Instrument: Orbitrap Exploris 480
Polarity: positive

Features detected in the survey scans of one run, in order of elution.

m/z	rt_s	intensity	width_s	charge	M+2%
344.984	4	5.2e4	6	-	-
301.163	7	1.2e5	3	-	-
315.157	7	9.7e4	9	-	-
337.146	8	6.2e4	8	-	-
347.217	8	4.4e4	4	-	-
313.179	9	9.3e4	7	-	-
313.325	10	1.3e5	9	-	-
336.311	10	6.2e4	6	-	-
306.204	10	5.5e4	7	-	-
314.984	10	4.7e4	5	-	-
316.223	10	5.7e4	3	-	-
377.179	14	1.4e5	6	-	-
387.136	16	1.4e5	7	-	-
387.294	17	1.4e5	6	-	-
355.341	18	1.4e5	8	-	-
350.987	20	1.4e5	8	-	-
401.418	27	3.7e3	7	-	-
449.362	28	7.0e3	8	-	-
417.284	29	5.7e3	9	-	-
424.452	29	5.1e3	7	-	-
439.414	29	3.8e3	6	-	-
400.311	29	1.1e4	6	-	-
410.277	29	6.4e3	4	-	-
413.378	29	6.2e3	9	-	-
440.381	29	5.1e3	8	-	-
411.184	29	4.0e3	9	-	-
444.420	29	3.8e3	9	-	-
428.954	30	8.0e3	8	-	-
446.296	30	6.4e3	8	-	-
426.005	30	6.2e3	5	-	-
409.219	30	5.7e3	6	-	-
403.394	30	4.8e3	9	-	-
408.419	30	4.4e3	8	-	-
426.327	30	4.0e3	8	-	-
436.346	30	3.6e3	4	-	-
419.168	30	3.5e3	9	-	-
421.182	31	9.0e3	7	-	-
421.293	31	6.8e3	7	-	-
420.213	31	6.8e3	5	-	-
412.416	31	6.4e3	9	-	-
410.832	31	6.3e3	9	-	-
419.388	31	6.2e3	7	-	-
402.253	31	6.0e3	9	-	-
421.366	31	5.3e3	9	-	-
403.138	31	4.9e3	9	-	-
411.289	31	4.8e3	9	-	-
447.293	31	4.5e3	8	-	-
450.321	34	1.5e4	9	-	-
480.280	34	1.1e4	6	-	-
453.486	35	1.3e4	8	-	-
460.338	35	1.1e4	9	-	-
458.274	36	2.8e4	9	-	-
457.436	36	1.9e4	9	-	-
456.228	36	1.8e4	8	-	-
454.426	36	1.6e4	6	-	-
477.335	37	1.7e4	5	-	-
455.298	37	1.7e4	6	-	-
454.284	37	1.5e4	8	-	-
484.471	37	2.9e4	9	-	-
477.306	37	2.0e4	9	-	-
454.192	37	1.4e4	4	-	-
451.268	37	1.3e4	5	-	-
491.947	37	1.3e4	7	-	-
452.303	37	1.2e4	7	-	-
454.242	37	9.7e3	8	-	-
480.333	37	9.4e3	9	-	-
472.291	37	9.1e3	8	-	-
475.449	38	1.6e4	9	-	-
469.239	38	1.4e4	6	-	-
484.184	38	1.1e4	6	-	-
480.372	39	1.8e4	8	-	-
466.500	39	1.4e4	9	-	-
472.260	39	1.4e4	8	-	-
456.245	39	1.4e4	5	-	-
494.530	39	1.3e4	9	-	-
487.448	39	1.2e4	9	-	-
491.860	39	2.0e4	6	-	-
475.848	39	1.7e4	9	-	-
488.360	39	1.6e4	9	-	-
495.326	39	1.5e4	8	-	-
493.280	39	1.4e4	3	-	-
458.254	39	1.4e4	6	-	-
451.323	39	1.3e4	7	-	-
466.933	39	1.3e4	3	-	-
467.278	39	1.2e4	9	-	-
470.238	39	1.1e4	6	-	-
466.211	40	1.7e4	7	-	-
461.154	40	1.6e4	9	-	-
471.854	40	1.5e4	9	-	-
497.304	40	1.5e4	7	-	-
481.883	40	1.4e4	7	-	-
465.430	40	1.4e4	9	-	-
470.370	40	1.4e4	9	-	-
482.316	40	1.3e4	8	-	-
481.223	40	1.1e4	9	-	-
487.411	40	9.2e3	8	-	-
479.868	41	5.6e4	6	-	-
480.486	41	2.1e4	9	-	-
498.282	41	1.8e4	9	-	-
495.899	41	1.6e4	9	-	-
451.414	41	1.5e4	9	-	-
477.873	41	1.5e4	6	-	-
454.394	41	1.5e4	6	-	-
464.850	41	1.4e4	8	-	-
471.105	41	1.3e4	4	-	-
468.476	41	1.3e4	9	-	-
474.436	41	1.2e4	7	-	-
463.203	41	1.2e4	7	-	-
493.405	41	1.2e4	9	-	-
499.311	41	1.1e4	4	-	-
539.199	43	9.3e4	9	-	-
526.555	43	7.5e4	9	-	-
525.164	43	7.2e4	8	-	-
549.899	44	1.2e5	9	-	-
529.174	44	1.2e5	9	-	-
523.334	44	1.1e5	9	-	-
539.594	44	9.4e4	9	-	-
528.240	44	8.7e4	4	-	-
522.437	44	8.3e4	9	-	-
538.466	44	7.8e4	9	-	-
535.145	44	7.3e4	9	-	-
506.387	44	7.0e4	9	-	-
519.342	44	1.3e5	9	-	-
505.926	44	1.3e5	9	-	-
533.278	44	1.3e5	9	-	-
545.421	44	1.2e5	9	-	-
537.166	44	1.1e5	9	-	-
500.379	44	1.0e5	9	-	-
522.271	44	1.0e5	6	-	-
534.923	44	1.0e5	9	-	-
526.519	44	9.9e4	9	-	-
515.335	44	8.9e4	9	-	-
501.303	44	8.8e4	9	-	-
526.291	44	8.8e4	9	-	-
508.276	44	8.5e4	9	-	-
501.282	44	6.9e4	6	-	-
501.356	44	5.9e4	5	-	-
516.265	45	1.2e5	9	-	-
518.275	45	1.1e5	9	-	-
527.432	45	1.1e5	9	2	-
529.273	45	1.0e5	9	-	-
521.004	45	7.7e4	9	-	-
549.527	45	7.5e4	6	-	-
514.510	45	7.2e4	9	-	-
544.333	45	7.0e4	4	-	-
540.568	45	6.7e4	5	-	-
500.279	45	6.6e4	8	-	-
524.893	45	6.4e4	9	-	-
539.425	45	6.1e4	4	-	-
528.337	45	5.9e4	9	-	-
509.257	45	4.9e4	9	-	-
501.062	45	4.4e4	9	-	-
520.943	46	1.4e5	9	-	-
528.501	46	1.1e5	9	-	-
519.220	46	1.1e5	9	-	-
527.407	46	1.1e5	9	-	-
539.283	46	1.1e5	9	-	-
513.334	46	1.0e5	9	-	-
523.564	46	9.7e4	9	3	-
505.460	46	9.7e4	9	-	-
521.256	46	9.2e4	9	-	-
542.406	46	9.0e4	4	-	-
541.388	46	8.4e4	9	-	-
511.339	46	8.3e4	8	-	-
500.317	46	7.0e4	7	-	-
520.277	46	7.0e4	8	-	-
518.317	46	6.8e4	6	-	-
519.979	47	1.3e5	9	-	-
547.936	47	1.3e5	9	-	-
501.339	47	1.1e5	9	-	-
500.244	47	1.1e5	9	-	-
522.065	47	1.1e5	6	-	-
542.372	47	8.5e4	8	-	-
506.927	47	6.4e4	9	-	-
501.892	47	5.5e4	9	-	-
528.481	47	1.2e5	9	-	-
543.328	47	1.1e5	9	-	-
519.490	47	9.8e4	9	-	-
506.211	47	8.5e4	9	-	-
548.234	47	8.4e4	9	-	-
504.360	47	8.2e4	9	-	-
517.947	47	7.0e4	9	-	-
529.136	47	6.6e4	6	-	-
513.251	48	1.4e5	9	-	-
547.512	48	1.3e5	9	-	-
519.258	48	1.2e5	9	-	-
544.545	48	1.0e5	9	-	-
534.488	48	9.7e4	9	-	-
545.379	48	8.2e4	8	-	-
512.995	48	7.8e4	9	-	-
527.334	49	1.3e5	9	-	-
517.873	49	1.1e5	9	-	-
500.892	49	1.0e5	9	-	-
521.309	49	9.6e4	7	-	-
503.298	49	9.2e4	9	-	-
524.501	49	8.8e4	9	-	-
534.858	49	7.0e4	8	-	-
509.883	49	1.4e5	9	-	-
524.395	49	1.3e5	9	-	-
506.361	49	1.3e5	9	-	-
506.892	49	1.1e5	9	-	-
527.139	49	1.1e5	9	-	-
503.444	49	1.1e5	9	-	-
504.441	49	9.6e4	9	-	-
546.528	49	9.4e4	9	-	-
505.268	49	8.8e4	9	-	-
504.409	49	8.6e4	9	-	-
527.367	49	8.1e4	9	-	-
520.982	49	7.2e4	9	-	-
523.038	49	5.5e4	6	-	-
502.497	50	1.4e5	9	-	-
530.352	50	1.3e5	9	-	-
514.234	50	1.1e5	9	-	-
544.456	50	1.0e5	9	-	-
519.475	50	9.8e4	9	-	-
506.566	50	9.8e4	9	-	-
536.394	50	9.3e4	9	-	-
505.117	50	9.2e4	9	-	-
519.906	50	8.5e4	9	-	-
524.008	50	7.7e4	9	-	-
525.231	50	7.3e4	9	-	-
513.190	50	7.2e4	4	-	-
511.962	50	6.9e4	9	-	-
529.978	50	5.8e4	4	-	-
522.382	51	1.4e5	9	-	-
536.613	51	1.4e5	9	1	-
505.010	51	1.1e5	9	-	-
531.329	51	1.0e5	9	-	-
547.901	51	9.5e4	9	-	-
503.121	51	8.9e4	9	-	-
544.652	51	8.7e4	7	-	-
509.917	51	8.2e4	4	-	-
520.581	51	7.9e4	9	-	-
545.256	51	7.9e4	9	-	-
538.163	51	7.5e4	9	-	-
540.570	51	6.1e4	4	-	-
541.871	51	5.8e4	4	-	-
554.371	54	6.0e4	4	-	-
572.384	54	1.1e5	9	-	-
571.447	54	4.4e4	7	-	-
575.576	55	1.1e5	9	-	-
585.483	55	7.4e4	9	-	-
567.527	55	7.3e4	9	-	-
555.364	55	7.1e4	9	-	-
564.866	55	6.7e4	4	-	-
563.227	55	5.9e4	9	-	-
557.170	55	5.8e4	9	-	-
560.903	56	1.4e5	8	-	-
591.887	56	1.1e5	9	-	-
551.558	56	9.7e4	8	-	-
568.333	56	9.0e4	9	-	-
550.911	56	8.6e4	9	-	-
559.131	56	5.6e4	7	-	-
557.917	56	3.9e4	6	-	-
554.462	57	1.3e5	9	-	-
584.472	57	9.5e4	9	-	-
570.460	57	7.5e4	4	-	-
554.004	57	6.8e4	7	-	-
563.915	57	5.1e4	3	-	-
557.307	57	4.9e4	6	-	-
554.905	57	1.4e5	9	-	-
564.576	57	1.4e5	9	-	-
577.444	57	1.3e5	9	1	-
558.874	57	1.3e5	8	-	-
588.444	57	9.8e4	9	-	-
574.172	57	7.1e4	9	-	-
574.521	57	6.7e4	7	-	-
569.487	58	1.4e5	9	-	-
569.526	58	1.4e5	9	-	-
561.372	58	1.2e5	9	-	-
550.220	58	1.2e5	9	-	-
559.225	58	9.4e4	9	-	-
577.335	58	7.6e4	8	-	-
564.605	58	6.3e4	9	-	-
580.600	58	5.6e4	6	-	-
553.574	58	5.5e4	9	-	-
559.662	58	4.8e4	9	-	-
554.514	59	1.4e5	9	-	-
550.257	59	1.3e5	9	3	-
572.474	59	1.1e5	9	-	-
577.592	59	1.0e5	9	-	-
578.251	59	9.4e4	9	-	-
551.258	59	9.0e4	9	-	-
568.798	59	7.4e4	9	-	-
550.417	59	7.1e4	9	-	-
568.309	59	7.1e4	8	-	-
554.550	59	7.0e4	9	-	-
577.306	59	6.5e4	7	-	-
562.845	59	6.5e4	9	2	-
586.291	59	5.8e4	8	-	-
555.439	59	4.9e4	7	-	-
550.531	59	4.0e4	8	-	-
554.392	59	1.0e5	9	-	-
576.573	59	9.8e4	9	-	-
585.448	59	9.2e4	8	-	-
567.028	59	8.8e4	9	-	-
551.548	59	7.6e4	9	-	-
594.506	59	6.7e4	9	-	-
551.967	59	6.4e4	3	-	-
572.423	59	5.4e4	7	-	-
550.468	60	1.4e5	9	-	-
559.324	60	1.1e5	9	-	-
591.606	60	1.0e5	9	1	-
584.296	60	9.4e4	9	-	-
596.597	60	8.8e4	9	-	-
599.535	60	8.7e4	8	-	-
566.030	60	8.3e4	9	-	-
593.549	60	7.3e4	9	-	-
557.414	60	6.2e4	9	-	-
596.508	60	6.1e4	9	-	-
594.943	60	5.6e4	6	-	-
575.315	60	5.3e4	9	-	-
595.471	61	1.4e5	9	-	-
597.486	61	1.2e5	9	1	-
590.557	61	1.1e5	9	-	-
575.261	61	6.3e4	9	-	-
645.467	66	1.4e5	9	-	-
648.875	67	1.3e5	8	-	-
633.238	67	1.4e5	6	-	-
637.146	67	1.1e5	4	-	-
734.610	83	1.1e5	9	-	-
748.453	84	1.0e5	8	-	-
747.377	85	9.8e4	5	-	-
746.121	85	9.0e4	8	-	-
745.553	85	9.0e4	9	-	-
700.606	86	1.1e5	9	-	-
743.394	86	9.8e4	9	-	-
746.422	86	8.6e4	6	-	-
722.888	87	1.3e5	9	-	-
736.411	87	1.3e5	9	-	-
703.658	87	8.2e4	9	-	-
700.876	87	1.3e5	9	-	-
723.598	87	1.3e5	9	-	-
718.533	87	1.1e5	9	-	-
734.135	87	1.0e5	6	-	-
712.680	87	8.6e4	5	-	-
723.334	88	1.2e5	6	-	-
741.561	89	1.4e5	9	-	-
701.526	89	1.4e5	8	-	-
742.608	89	1.4e5	9	-	-
718.390	89	1.4e5	6	-	-
710.685	89	1.4e5	9	-	-
713.421	89	1.3e5	8	-	-
733.086	89	1.0e5	6	-	-
732.505	89	9.1e4	9	-	-
732.889	89	9.1e4	5	-	-
711.412	89	7.8e4	6	-	-
739.463	89	6.0e4	6	-	-
705.672	89	1.3e5	9	-	-
702.637	89	1.2e5	8	-	-
744.270	89	7.5e4	9	-	-
723.632	90	1.3e5	7	-	-
714.480	90	1.2e5	9	-	-
744.902	90	1.2e5	9	-	-
734.659	90	9.3e4	8	-	-
720.687	90	8.7e4	8	-	-
742.923	90	8.6e4	4	-	-
705.133	91	1.4e5	9	-	-
731.103	91	1.0e5	4	-	-
809.015	105	1.3e5	6	-	-
806.794	106	1.2e5	9	-	-
816.454	108	1.3e5	8	-	-
813.498	109	1.2e5	9	-	-
919.478	124	1.1e5	9	-	-
947.678	124	1.0e5	9	-	-
911.042	124	9.8e4	9	-	-
909.655	125	1.3e5	9	-	-
945.422	125	7.4e4	6	-	-
924.997	126	1.0e5	6	-	-
917.401	126	7.9e4	7	-	-
907.479	126	8.1e4	8	-	-
930.076	127	1.1e5	7	-	-
908.648	127	8.3e4	9	-	-
948.504	127	7.5e4	9	-	-
909.595	127	6.8e4	6	-	-
941.393	128	1.2e5	9	-	-
944.617	128	8.6e4	9	-	-
939.395	128	8.5e4	9	-	-
904.272	128	7.0e4	6	-	-
932.273	129	9.9e4	9	-	-
910.981	129	7.4e4	6	-	-
927.624	129	1.2e5	5	-	-
938.759	129	1.1e5	9	-	-
945.672	129	1.1e5	9	-	-
940.385	129	8.2e4	5	-	-
901.106	129	5.9e4	6	-	-
933.622	130	1.2e5	9	-	-
934.110	130	1.0e5	8	-	-
922.396	130	7.4e4	6	-	-
926.735	130	6.4e4	3	-	-
935.108	131	9.9e4	9	-	-
935.033	131	1.2e5	9	-	-
926.893	131	1.0e5	9	-	-
991.517	134	5.4e4	9	-	-
969.264	134	5.1e4	9	-	-
986.743	134	4.3e4	6	-	-
950.320	134	3.3e4	9	-	-
975.978	135	4.6e4	9	-	-
961.606	135	4.2e4	9	-	-
997.683	136	7.4e4	9	-	-
